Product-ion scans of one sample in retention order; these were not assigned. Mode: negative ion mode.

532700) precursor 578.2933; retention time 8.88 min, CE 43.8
[303.2280:100], [305.2432:97], [224.0659:34], [304.2308:25], [152.9925:23], [168.0392:22], [242.0754:21], [306.2487:14], [259.2378:11], [231.2089:8], [225.0697:6], [279.2317:6], [137.0058:6], [307.2565:6], [294.9858:5], [323.9949:5], [414.9975:4], [346.9896:4], [388.9824:4], [283.0816:4], [338.9802:4]

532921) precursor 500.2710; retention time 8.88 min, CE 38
[279.2286:100], [305.2425:24], [303.2259:16], [152.9927:14], [140.0081:13], [196.0314:12], [224.0630:12], [306.2450:6], [287.2271:5], [121.9985:4]

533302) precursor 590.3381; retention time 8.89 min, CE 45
[305.2421:100], [306.2478:38], [224.0648:27], [168.0388:14], [152.9898:9], [242.0767:8], [307.2505:5], [408.9659:4], [257.9657:4], [168.9854:4]

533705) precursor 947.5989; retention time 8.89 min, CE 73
[255.2283:100], [256.2302:25], [196.0336:14], [140.0097:8]

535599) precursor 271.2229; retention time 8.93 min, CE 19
[225.2170:100], [271.2215:52], [226.2199:24], [223.2004:14], [253.2140:9], [197.1888:4]

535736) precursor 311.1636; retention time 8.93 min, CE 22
[311.1625:100], [183.0086:64], [184.0138:8], [182.9827:6], [119.0458:4], [197.0242:4], [185.0064:4], [272.9917:3], [197.0089:3], [150.0935:3], [133.0573:3]

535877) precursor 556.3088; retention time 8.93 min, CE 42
[281.2434:100], [282.2463:24], [279.2264:19], [224.0651:10], [152.9919:5], [283.2509:4]

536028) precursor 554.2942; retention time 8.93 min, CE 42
[281.2430:100], [279.2274:88], [282.2469:28], [280.2309:27], [224.0654:25], [168.0396:10], [152.9910:8]

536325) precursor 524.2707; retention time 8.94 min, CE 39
[196.0333:100], [224.0645:90], [168.0393:83], [140.0073:80], [152.9914:64], [303.2279:40], [239.2302:38], [329.2395:34], [214.0432:30], [241.2092:29], [331.2612:28], [253.2098:27], [330.2423:23], [312.9856:22], [377.2438:20], [466.9842:19], [104.9622:18], [464.3038:17], [107.0840:17], [309.9792:17], [143.0411:17], [255.2291:16]

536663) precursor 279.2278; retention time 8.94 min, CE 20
[279.2274:100], [116.9929:13], [141.1173:8], [186.9891:6], [242.9872:5], [216.9858:5], [130.9908:5], [214.9890:4], [260.9869:4], [132.9879:4], [230.9864:4], [127.0712:3], [227.9750:3], [241.0074:3], [232.9751:2], [239.9864:2], [178.9667:2], [191.9625:1], [110.8672:1], [154.9888:1], [166.9884:1], [238.9835:1]

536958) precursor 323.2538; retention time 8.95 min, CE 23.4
[183.0084:100], [197.0228:50], [184.0110:47], [149.0927:37], [198.0262:32], [304.9807:31], [169.1554:28], [305.0004:24], [105.0697:24], [216.9838:23], [266.9792:21], [226.0623:21], [199.0329:21], [282.9878:21], [166.9887:20], [168.0165:17], [284.9920:15], [239.0713:14], [190.9886:14], [323.2556:11], [308.9592:11], [208.9940:10]

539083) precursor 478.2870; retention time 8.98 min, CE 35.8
[255.2290:100], [256.2316:22], [281.2438:10], [224.0648:6], [168.0392:4], [152.9919:4]

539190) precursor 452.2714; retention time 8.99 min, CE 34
[255.2282:100], [256.2301:14], [196.0338:12], [140.0090:5]

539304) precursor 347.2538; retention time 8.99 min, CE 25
[128.9862:100], [289.2048:84], [290.9805:83], [195.9047:74], [240.9855:70], [328.9731:70], [223.0334:55], [322.9802:53], [329.9767:52], [251.9813:48], [327.9693:47], [214.9897:44], [220.9790:41], [222.9764:36], [308.9433:34], [290.9449:34], [311.2251:21], [278.9722:17], [202.1611:17], [289.0058:16], [143.0669:16], [309.0048:10]

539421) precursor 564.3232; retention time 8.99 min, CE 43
[281.2431:100], [279.2285:41], [282.2466:17], [224.0650:15], [280.2300:8], [152.9920:7], [168.0394:5]

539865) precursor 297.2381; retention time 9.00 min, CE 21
[183.0079:100], [251.2321:57], [184.0156:31], [297.2355:30], [240.9846:18], [250.9873:14], [210.9958:12], [123.1154:11], [119.0453:8], [240.0651:8], [198.0305:7], [239.2346:7], [238.9872:7], [188.9934:6], [194.9848:6], [130.9877:6], [131.0077:6], [184.9931:6], [186.0125:5], [256.9972:5], [251.1737:5], [212.0439:5]

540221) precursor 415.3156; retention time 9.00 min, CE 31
[415.3159:100], [356.9709:7], [377.9791:6], [318.0005:6], [272.9915:5], [228.9851:4], [116.0642:4], [191.0096:4], [271.1590:4], [140.9889:4], [396.9868:3], [290.9807:3], [219.0163:3], [302.9748:3], [231.0234:3], [327.9869:3], [365.9878:3], [320.9718:3], [131.0878:3], [376.9684:3], [287.0911:3], [122.0361:3]

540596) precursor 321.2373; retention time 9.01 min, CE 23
[254.9820:100], [183.0054:100], [302.9818:66], [216.9859:60], [197.0168:49], [209.0882:38], [226.9872:38], [158.9834:38], [192.9708:30], [253.9497:29], [155.9879:29], [128.9911:27], [220.9809:27], [280.9944:25], [228.9798:24], [188.9836:24], [231.9825:23], [252.9827:22], [236.9943:21], [203.1394:20], [262.9849:20], [256.9860:17]

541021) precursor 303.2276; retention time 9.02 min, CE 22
[303.2278:100], [266.9836:52], [259.2321:51], [264.9867:50], [244.9710:46], [260.9927:44], [231.1985:40], [234.9997:40], [135.1125:40], [229.1885:36], [225.2172:29], [218.9859:28], [287.0256:27], [200.9943:27], [178.9761:26], [238.9902:25], [112.9854:24], [216.9850:24], [161.0010:23], [177.0110:22], [154.9657:22], [284.9859:20]

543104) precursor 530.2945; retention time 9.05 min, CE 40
[255.2287:100], [256.2328:21], [224.0657:9]

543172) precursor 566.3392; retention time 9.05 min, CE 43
[281.2440:100], [282.2472:18], [224.0644:8]

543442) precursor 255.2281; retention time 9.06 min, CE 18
[255.2284:100], [190.9842:7], [192.9866:6], [212.2061:5], [194.9840:2], [219.0060:2], [237.2233:2], [216.9879:1], [238.9765:1]

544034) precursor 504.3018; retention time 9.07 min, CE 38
[281.2437:100], [282.2467:26], [279.2277:26], [224.0635:14], [280.2308:6], [168.0387:6], [152.9932:4]

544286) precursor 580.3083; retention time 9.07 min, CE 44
[305.2433:100], [306.2457:34], [224.0631:22], [303.2289:11], [168.0390:10], [242.0710:7], [152.9898:7]

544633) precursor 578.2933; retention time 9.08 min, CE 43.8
[305.2431:100], [303.2281:23], [224.0649:23], [168.0391:20], [152.9913:18], [306.2450:15], [304.2292:8], [242.0735:7], [143.0407:5], [185.7768:4]

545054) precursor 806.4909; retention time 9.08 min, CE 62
[311.1631:100], [312.1655:21], [183.0081:12], [313.1624:6]

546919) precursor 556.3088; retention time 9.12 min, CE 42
[281.2440:100], [282.2478:20], [224.0654:11], [279.2290:7], [168.0395:5]

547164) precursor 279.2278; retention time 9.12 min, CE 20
[279.2279:100], [233.9702:6], [254.9797:6], [223.2049:4], [216.9509:4], [251.0540:4], [107.0376:4], [240.9825:3], [207.0990:3], [237.2034:3], [202.9953:3], [252.9671:3], [228.9850:2], [238.9814:1], [221.2663:1], [222.1606:1], [261.0038:1]

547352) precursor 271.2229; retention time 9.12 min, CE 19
[225.2184:100], [271.2217:64], [226.2210:34], [223.1983:14], [232.9710:11], [167.9853:8], [253.2103:7], [154.9878:6], [197.1823:5], [226.0022:5], [254.9848:5], [231.1716:4]

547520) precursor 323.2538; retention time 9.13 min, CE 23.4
[183.0074:100], [184.0145:12], [185.0137:7], [197.0252:6], [146.9994:5], [284.9753:4], [253.0771:4]

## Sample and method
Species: Homo sapiens
Instrument: Agilent 6550 QTOF
Preparation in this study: Chloroform-methanol (2:1) extraction split into aqueous and organic fractions, reconstituted in methanol-water with reserpine internal standard; HILIC and RPLC on Agilent 6550 Q-TOF, positive and negative ionization.
Study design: Case-control metabolomics of follicular fluid from women undergoing IVF, comparing women with unexplained infertility to controls whose male partners had abnormal semen parameters. Samples were analysed by HILIC and reversed-phase LC-MS/MS in positive and negative modes.
Sample: clinical group: unexplained infertility; method: RPLC negative mode; material: follicular fluid; fertility status: UI
Study: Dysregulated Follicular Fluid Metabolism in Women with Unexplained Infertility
